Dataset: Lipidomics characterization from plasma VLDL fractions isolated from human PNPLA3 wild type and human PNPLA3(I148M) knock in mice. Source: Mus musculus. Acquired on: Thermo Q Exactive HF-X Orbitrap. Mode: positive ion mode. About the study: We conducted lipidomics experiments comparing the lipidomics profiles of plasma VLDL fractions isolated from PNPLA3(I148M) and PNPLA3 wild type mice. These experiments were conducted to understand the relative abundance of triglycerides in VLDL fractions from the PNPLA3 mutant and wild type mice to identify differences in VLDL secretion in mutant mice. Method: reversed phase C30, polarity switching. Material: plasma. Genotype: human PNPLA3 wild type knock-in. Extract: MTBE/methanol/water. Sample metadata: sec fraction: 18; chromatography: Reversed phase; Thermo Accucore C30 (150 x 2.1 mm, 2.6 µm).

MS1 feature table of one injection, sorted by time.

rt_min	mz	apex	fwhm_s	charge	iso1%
0.82	355.9341	4.0e5	44	-	-
1.00	218.0457	4.4e5	4	-	-
1.00	313.9960	3.2e5	5	-	-
1.00	272.9696	1.9e5	6	-	-
1.00	429.3187	1.8e5	7	-	-
1.00	430.6966	1.6e5	4	-	-
1.00	457.3500	1.6e5	5	-	-
1.00	314.7791	1.5e5	4	-	-
1.00	432.6937	1.4e5	4	-	-
1.00	241.0834	1.3e5	5	-	-
1.00	256.8206	1.2e5	5	-	-
1.00	372.7379	1.2e5	4	-	-
1.00	316.7762	1.1e5	4	-	-
1.00	490.6525	1.1e5	4	-	-
1.00	254.8236	1.0e5	4	-	-
1.01	226.9514	4.8e5	8	-	-
1.01	344.2278	4.7e5	7	-	-
1.01	355.2815	4.1e5	14	-	-
1.01	371.2768	3.8e5	10	1	23
1.01	388.2541	3.6e5	7	-	-
1.01	283.1751	3.4e5	14	-	-
1.01	208.1544	3.3e5	7	-	-
1.01	443.3341	2.9e5	12	1	31
1.01	399.3080	2.8e5	10	-	-
1.01	341.2661	2.7e5	12	-	-
1.01	245.0996	2.5e5	8	-	-
1.01	432.2803	2.3e5	7	-	-
1.01	349.1834	2.1e5	5	-	-
1.01	385.2923	1.8e5	12	-	-
1.01	415.3031	1.7e5	6	-	-
1.01	275.1101	1.7e5	6	-	-
1.01	487.3605	1.6e5	12	-	-
1.01	206.8939	1.4e5	5	-	-
1.01	327.2014	1.4e5	9	-	-
1.01	319.1363	1.3e5	6	-	-
1.01	369.2974	1.3e5	16	-	-
1.01	393.2094	1.1e5	4	-	-
1.01	374.7349	1.1e5	4	-	-
1.01	531.3868	1.0e5	14	-	-
1.04	216.9227	3.9e5	10	-	-
1.04	201.0734	2.0e5	11	-	-
1.04	425.2871	1.6e5	21	-	-
1.04	457.2769	1.6e5	20	-	-
1.04	215.0791	1.4e5	15	-	-
1.04	218.9197	1.4e5	12	-	-
1.04	231.0841	1.1e5	12	-	-
1.06	275.1462	3.0e5	9	-	-
1.06	296.1705	2.5e5	8	-	-
1.06	215.0890	2.0e5	10	-	-
1.06	259.1152	1.7e5	12	-	-
1.06	245.1355	1.5e5	11	-	-
1.07	213.1096	4.7e5	11	-	-
1.07	231.1198	3.6e5	12	-	-
1.07	201.1097	3.3e5	8	-	-
1.07	257.0995	2.6e5	8	-	-
1.07	252.1442	1.4e5	15	-	-
1.07	267.1202	1.0e5	12	-	-
1.07	290.2114	1.0e5	15	-	-
1.09	209.1007	2.9e5	12	-	-
1.09	229.1046	1.7e5	13	-	-
1.09	273.1311	1.1e5	13	-	-
1.10	255.1201	1.8e5	9	-	-
1.10	241.1045	1.6e5	8	-	-
1.10	259.1514	1.5e5	12	-	-
1.10	238.1650	1.1e5	15	-	-
1.10	239.0889	1.1e5	8	-	-
1.12	251.1253	2.1e5	12	-	-
1.12	240.1805	2.1e5	17	-	-
1.12	271.1150	2.1e5	10	-	-
1.12	222.1469	1.5e5	11	-	-
1.12	311.1463	1.5e5	14	-	-
1.12	329.1568	1.4e5	13	-	-
1.12	323.1461	1.2e5	14	-	-
1.12	225.1098	1.1e5	14	-	-
1.13	285.1307	3.8e5	14	-	-
1.13	283.1516	2.0e5	11	-	-
1.13	287.1464	1.6e5	13	-	-
1.13	301.1620	1.4e5	14	-	-
1.13	376.3185	1.2e5	24	-	-
1.13	345.1883	1.1e5	9	-	-
1.13	272.1549	1.0e5	13	-	-
1.15	210.1699	2.7e5	13	-	-
1.15	295.1586	1.7e5	7	-	-
1.15	206.1539	1.6e5	22	-	-
1.15	216.1593	1.6e5	13	-	-
1.15	235.1302	1.5e5	11	-	-
1.15	253.1410	1.4e5	15	-	-
1.15	227.1268	1.0e5	14	-	-
1.16	230.1750	2.4e5	13	-	-
1.16	259.0940	2.1e5	18	-	-
1.16	329.1932	2.0e5	13	-	-
1.16	325.1619	1.8e5	13	-	-
1.16	331.2082	1.7e5	12	-	-
1.16	299.1464	1.7e5	9	-	-
1.16	212.1644	1.3e5	11	-	-
1.16	297.1308	1.3e5	12	-	-
1.16	327.1779	1.2e5	19	-	-
1.16	575.2311	1.1e5	5	-	-
1.18	340.1363	2.2e5	9	-	-
1.18	280.1762	2.1e5	12	-	-
1.18	266.1726	2.0e5	10	-	-
1.18	313.1618	1.7e5	12	-	-
1.18	318.1909	1.7e5	11	-	-
1.18	287.1826	1.7e5	12	-	-
1.18	258.1697	1.5e5	11	-	-
1.18	308.2066	1.5e5	13	-	-
1.18	260.2009	1.4e5	14	-	-
1.18	242.1749	1.4e5	14	-	-
1.18	290.1960	1.2e5	12	-	-
1.18	220.1695	1.1e5	9	-	-
1.18	351.1776	1.0e5	12	-	-
1.18	213.1481	1.0e5	11	-	-
1.18	369.1884	1.0e5	11	-	-
1.19	203.0914	5.2e5	9	-	-
1.19	365.1919	4.0e5	10	-	-
1.19	216.1958	3.4e5	12	-	-
1.19	293.1956	3.3e5	10	-	-
1.19	252.2167	3.3e5	10	-	-
1.19	280.2118	3.1e5	12	-	-
1.19	267.1569	3.0e5	12	-	-
1.19	243.1564	3.0e5	11	-	-
1.19	214.1801	3.0e5	12	-	-
1.19	281.1737	2.6e5	12	-	-
1.19	225.1485	2.5e5	10	-	-
1.19	266.1962	2.4e5	11	-	-
1.19	265.1409	2.4e5	10	-	-
1.19	321.1659	2.1e5	10	-	-
1.19	250.1653	1.5e5	12	-	-
1.19	254.1370	1.5e5	12	-	-
1.19	297.1673	1.5e5	14	-	-
1.19	234.1851	1.4e5	14	-	-
1.19	466.1753	1.4e5	8	-	-
1.19	227.1641	1.4e5	12	-	-
1.19	228.1383	1.4e5	10	-	-
1.19	307.1513	1.4e5	13	-	-
1.19	249.1698	1.3e5	11	-	-
1.19	337.1974	1.3e5	12	-	-
1.19	258.2063	1.3e5	17	-	-
1.19	309.2270	1.2e5	11	-	-
1.19	268.2116	1.2e5	11	-	-
1.19	244.1542	1.2e5	14	-	-
1.19	286.2010	1.1e5	13	-	-
1.19	353.1934	1.1e5	14	-	-
1.19	291.1566	1.1e5	12	-	-
1.21	244.1906	4.9e5	10	1	21
1.21	315.0836	4.3e5	9	-	-
1.21	310.2221	3.4e5	11	-	-
1.21	309.1670	2.4e5	13	-	-
1.21	257.1720	2.2e5	14	-	-
1.21	269.1724	2.0e5	13	-	-
1.21	278.1536	1.8e5	12	-	-
1.21	306.2902	1.8e5	11	-	-
1.21	221.1750	1.8e5	11	-	-
1.21	238.2012	1.7e5	11	-	-
1.21	279.1571	1.7e5	16	-	-
1.21	256.1540	1.7e5	14	-	-
1.21	265.2009	1.6e5	10	-	-
1.21	336.2014	1.5e5	10	-	-
1.21	309.1306	1.5e5	14	-	-
1.21	236.1628	1.5e5	10	-	-
1.21	223.1691	1.5e5	11	-	-
1.21	288.1956	1.5e5	8	-	-
1.21	292.1757	1.5e5	11	-	-
1.21	311.1831	1.5e5	24	-	-
1.21	293.1722	1.5e5	16	-	-
1.21	206.1175	1.4e5	11	-	-
1.21	260.1855	1.3e5	13	-	-
1.21	286.2375	1.3e5	14	-	-
1.21	293.1087	1.3e5	7	-	-
1.21	301.1983	1.3e5	7	-	-
1.21	306.1909	1.2e5	14	-	-
1.21	218.1903	1.1e5	12	-	-
1.21	282.2273	1.1e5	9	-	-
1.21	378.2121	1.0e5	15	-	-
1.22	296.2429	1.7e5	8	-	-
1.22	350.1808	1.6e5	8	-	-
1.22	235.1905	1.6e5	12	-	-
1.22	292.2116	1.4e5	10	-	-
1.22	288.2169	1.3e5	16	-	-
1.22	239.1638	1.1e5	13	-	-
1.22	253.1788	1.1e5	14	-	-
1.22	304.2118	1.0e5	12	-	-
1.24	279.0931	4.6e5	11	1	25
1.24	285.1669	2.5e5	15	-	-
1.24	304.1751	1.8e5	9	-	-
1.24	260.1491	1.4e5	9	-	-
1.24	312.1798	1.3e5	15	-	-
1.24	302.1958	1.3e5	18	-	-
1.24	272.1852	1.3e5	16	-	-
1.24	263.1621	1.1e5	13	-	-
1.24	307.1883	1.1e5	24	-	-
1.25	271.2266	1.2e5	14	-	-
1.25	241.1795	1.1e5	13	-	-
1.25	284.1854	1.1e5	13	-	-
1.25	211.1691	1.1e5	13	-	-
1.25	326.1955	1.1e5	14	-	-
1.25	313.1983	1.1e5	27	-	-
1.27	272.2219	1.2e5	14	-	-
1.28	237.1848	1.5e5	25	-	-
1.31	295.1530	2.8e5	13	-	-
1.31	310.2352	1.4e5	11	-	-
1.33	230.1903	4.4e5	7	1	20
1.33	376.2590	3.8e5	11	-	-
1.33	277.1429	3.7e5	11	1	19
1.33	436.3167	2.5e5	10	1	23
1.33	340.2114	1.8e5	11	-	-
1.33	421.3174	1.5e5	11	-	-
1.33	255.1951	1.2e5	17	-	-
1.34	321.2270	1.2e5	7	-	-
1.34	293.1370	1.1e5	23	-	-
1.36	255.1564	5.1e5	13	-	-
1.36	294.2274	3.8e5	10	-	-
1.36	338.2534	3.6e5	8	-	-
1.36	343.2090	1.7e5	13	-	-
1.36	277.2010	1.6e5	8	-	-
1.36	338.1956	1.1e5	11	-	-
1.37	271.1877	5.1e5	7	-	-
1.37	266.2324	4.8e5	6	1	15
1.37	225.1959	1.9e5	8	-	-
1.37	310.1644	1.2e5	12	-	-
1.37	244.2267	1.1e5	19	-	-
1.42	353.0782	1.7e5	8	-	-
1.43	403.1861	1.3e5	11	-	-
1.46	227.2005	1.0e5	11	-	-
1.49	263.2004	1.3e5	11	-	-
1.49	217.1625	1.2e5	5	-	-
1.49	298.2374	1.1e5	9	-	-
1.51	243.0838	1.6e5	8	-	-
1.52	250.1590	5.0e5	5	1	29
1.52	242.2841	3.5e5	8	1	18
1.55	250.2164	1.3e5	9	-	-
1.57	271.1692	2.8e5	11	1	26
1.58	209.1899	1.5e5	8	-	-
1.58	337.2347	1.0e5	12	-	-
1.60	230.2478	3.8e5	46	1	18
1.60	298.2741	1.1e5	15	-	-
1.61	289.2372	2.9e5	8	-	-
1.61	304.2997	2.5e5	14	1	23
1.61	268.1906	1.8e5	9	-	-
1.63	258.2216	1.7e5	7	-	-
1.64	340.1390	1.3e5	13	-	-
1.66	329.2085	1.2e5	10	-	-
1.66	307.2264	1.1e5	12	-	-
1.67	257.0993	1.5e5	9	-	-
1.67	289.2161	1.2e5	10	-	-
1.67	287.2003	1.2e5	25	-	-
1.69	324.2532	1.0e5	9	-	-
1.75	359.3629	1.2e5	15	-	-
1.75	387.1911	1.1e5	10	-	-
1.78	431.2177	3.7e5	11	1	26
1.78	381.1098	2.8e5	10	-	-
1.78	514.3954	1.1e5	11	-	-
1.82	417.4050	2.1e5	11	1	27
1.82	470.3690	1.3e5	10	-	-
1.84	232.1121	4.3e5	8	1	25
1.84	426.3427	1.3e5	11	-	-
1.84	382.3162	1.2e5	12	-	-
1.85	312.2296	4.1e5	9	-	-
1.85	211.1097	2.1e5	9	-	-
1.85	354.3001	2.0e5	10	1	23
1.85	313.1433	1.5e5	10	-	-
1.87	309.2421	3.5e5	11	1	19
1.87	326.2688	3.0e5	11	1	19
1.87	273.2212	1.5e5	11	-	-
1.88	330.1800	1.4e5	9	-	-
1.90	355.2353	2.6e5	9	-	-
1.90	311.2092	2.1e5	9	-	-
1.90	331.2249	1.5e5	10	-	-
1.90	289.1537	1.4e5	9	-	-
1.90	271.1150	1.2e5	11	-	-
1.95	378.3210	4.5e5	9	1	23
1.95	302.3052	2.4e5	107	1	25
1.95	443.4206	1.6e5	13	-	-
1.97	288.2531	4.6e5	13	1	17
1.97	316.3209	1.4e5	22	-	-
1.97	421.2324	1.1e5	9	-	-
1.97	752.5163	1.0e5	11	-	-
2.00	265.1433	2.2e5	10	-	-
2.00	708.4898	2.1e5	12	-	-
2.00	205.0860	2.0e5	9	-	-
2.01	324.2166	4.4e5	10	1	24
2.01	664.4635	3.9e5	12	1	37
2.01	342.1674	2.4e5	8	-	-
2.01	209.0809	1.9e5	10	-	-
2.04	475.4470	4.7e5	9	1	34
2.06	572.4371	1.7e5	12	-	-
2.06	616.4630	1.3e5	12	-	-
2.07	261.0657	4.4e5	4	-	-
2.07	201.0082	2.9e5	4	-	-
2.07	256.0867	2.1e5	4	-	-
2.10	273.1847	1.5e5	9	-	-
2.12	488.3583	4.7e5	11	1	28
2.12	528.4109	1.9e5	12	1	35
2.13	308.2792	1.0e5	30	-	-
2.15	444.3319	3.6e5	11	1	29
2.16	388.3978	2.4e5	9	-	-
2.16	400.3058	2.1e5	11	-	-
2.18	440.3583	2.5e5	12	1	26
2.18	484.3844	2.4e5	12	1	31
2.19	501.4627	4.0e5	13	1	32
2.19	760.5800	4.0e5	4	1	34
2.19	336.3255	3.0e5	4	-	-
2.19	228.0075	2.5e5	26	-	-
2.19	298.2738	2.0e5	4	-	-
2.19	396.3322	2.0e5	12	-	-
2.19	258.2791	1.7e5	17	-	-
2.19	398.3626	1.2e5	64	-	-
2.19	415.3030	1.1e5	5	-	-
2.19	368.3158	1.1e5	34	-	-
2.24	302.2477	1.6e5	9	-	-
2.24	352.3060	1.1e5	10	-	-
2.25	332.3309	5.1e5	13	1	27
2.25	343.3681	1.3e5	12	-	-
2.25	441.9998	1.0e5	145	-	-
2.28	269.2087	2.0e5	12	-	-
2.30	247.2267	1.0e5	13	-	-
2.33	403.2327	2.6e5	11	1	25
2.33	425.2144	2.4e5	12	1	24
2.43	544.3400	1.5e5	12	-	-
2.45	329.2107	1.9e5	10	-	-
2.45	369.3839	1.6e5	14	-	-
2.45	586.4529	1.1e5	18	-	-
2.49	445.4364	4.1e5	9	1	26
2.50	520.3401	3.7e5	11	1	33
2.52	456.8845	1.0e5	134	-	-
2.54	326.3780	1.5e5	14	-	-
2.54	429.4052	1.4e5	13	-	-
2.55	482.3244	1.4e5	9	-	-
2.56	289.2373	1.8e5	10	-	-
2.56	311.2189	1.6e5	11	-	-
2.58	306.2637	2.1e5	11	-	-
2.58	542.4268	1.5e5	16	1	34
2.62	290.0745	1.2e5	162	-	-
2.68	315.2294	3.3e5	11	1	18
2.70	316.2635	1.9e5	8	-	-
2.71	266.2842	1.7e5	15	-	-
2.73	293.2473	4.5e5	11	1	21
2.73	275.2369	1.8e5	10	-	-
2.73	310.2739	1.2e5	11	-	-
2.74	455.4207	1.2e5	9	-	-
2.77	228.2322	3.7e5	10	1	14
2.82	398.9941	1.1e5	124	-	-
2.85	284.3310	2.9e5	9	1	20
2.94	503.4784	3.2e5	9	1	29
2.97	286.3103	3.4e5	8	1	26
3.06	619.4445	2.3e5	17	-	-
3.12	311.2554	1.9e5	40	-	-
3.13	306.3001	1.1e5	26	-	-
3.15	242.2841	2.1e5	8	-	-
3.18	312.3258	2.7e5	9	1	22
3.19	485.4677	1.3e5	10	-	-
3.34	469.3136	3.4e5	12	1	31
3.34	360.3623	2.4e5	12	1	30
3.34	652.4181	1.4e5	8	1	48
3.36	551.3813	4.4e5	11	1	28
3.37	268.2998	4.9e5	8	1	22
3.37	380.9469	1.3e5	125	-	-
3.37	720.5262	1.1e5	12	1	44
3.39	676.5003	2.3e5	10	1	42
3.39	522.3560	2.3e5	11	1	32
3.39	242.2477	1.2e5	10	-	-
3.42	297.2399	2.3e5	11	-	-
3.49	486.3461	1.1e5	9	-	-
3.55	420.3320	2.4e5	20	1	24
3.57	425.2872	2.2e5	19	1	26
3.58	483.3678	1.1e5	8	-	-
3.64	439.3415	3.1e5	9	1	31
3.64	352.2844	1.3e5	11	-	-
3.66	637.3057	2.7e5	13	1	36
3.66	461.3235	1.6e5	8	-	-
3.67	395.3154	1.5e5	7	-	-
3.69	417.2974	4.7e5	8	1	28
3.69	440.3718	1.1e5	7	-	-
3.69	339.2525	1.1e5	9	-	-
3.90	285.2980	3.0e5	172	-	-
3.93	256.0867	1.9e5	5	-	-
4.20	407.2555	1.6e5	10	-	-
4.21	447.2482	1.3e5	10	-	-
4.23	299.2581	1.5e5	12	-	-
4.23	425.2668	1.1e5	11	-	-
4.33	371.1012	1.7e5	21	-	-
4.35	554.1764	2.8e5	19	1	46
4.45	368.4250	1.7e5	38	1	31
4.46	314.3415	3.2e5	8	1	23
4.49	524.3709	1.4e5	13	-	-
4.69	650.4393	2.5e5	17	-	-
4.75	261.0657	3.1e5	4	-	-
4.75	270.3153	1.9e5	7	-	-
4.75	651.4429	1.1e5	18	-	-
5.00	325.2710	3.5e5	8	1	20
5.59	305.1571	1.1e5	26	-	-
5.64	430.3641	2.3e5	153	-	-
5.85	608.4737	1.0e5	8	-	-
5.95	564.4473	1.5e5	7	-	-
6.02	520.4214	1.7e5	7	1	31
6.10	628.1952	3.9e5	15	1	56
6.10	339.2869	3.7e5	9	1	24
6.11	317.3049	1.0e5	6	-	-
6.13	476.3949	1.4e5	7	-	-
6.20	431.3843	2.4e5	145	1	25
